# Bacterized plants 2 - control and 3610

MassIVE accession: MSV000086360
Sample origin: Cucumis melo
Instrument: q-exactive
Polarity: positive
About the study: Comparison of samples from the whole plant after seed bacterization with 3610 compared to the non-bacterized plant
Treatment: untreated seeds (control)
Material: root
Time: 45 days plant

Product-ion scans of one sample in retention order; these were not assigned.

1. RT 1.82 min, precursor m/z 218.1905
ABUNDANT (over 33%): 218.1905
LESS ABUNDANT (8 to 33%): 172.0966
LOW ABUNDANCE (up to 8%): 104.0345

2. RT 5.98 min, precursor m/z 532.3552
ABUNDANT (over 33%): 319.1089, 375.1720, 431.2343
LESS ABUNDANT (8 to 33%): 263.0470, 487.2961, 532.3545
LOW ABUNDANCE (up to 8%): 313.2731, 453.3193

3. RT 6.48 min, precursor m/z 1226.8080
ABUNDANT (over 33%): 209.1175, 237.1122, 293.1742
LESS ABUNDANT (8 to 33%): 181.0493, 219.1746
LOW ABUNDANCE (up to 8%): 153.0548, 163.1119, 191.1068, 259.1700, 471.2443

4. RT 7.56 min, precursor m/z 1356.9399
ABUNDANT (over 33%): 439.2032, 495.2662, 551.3290, 607.3917, 663.4542
LESS ABUNDANT (8 to 33%): 383.1429
LOW ABUNDANCE (up to 8%): 467.9907

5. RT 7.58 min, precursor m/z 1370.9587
ABUNDANT (over 33%): 439.2033, 495.2657, 551.3282, 607.3916, 663.4545
LESS ABUNDANT (8 to 33%): 383.1404
LOW ABUNDANCE (up to 8%): 327.0763, 708.5100

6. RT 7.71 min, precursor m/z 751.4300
ABUNDANT (over 33%): 473.2041, 751.4282
LESS ABUNDANT (8 to 33%): 156.9643, 323.1958, 451.2216
LOW ABUNDANCE (up to 8%): 124.9374, 156.1738, 196.9957, 470.5594, 531.5073, 561.3934
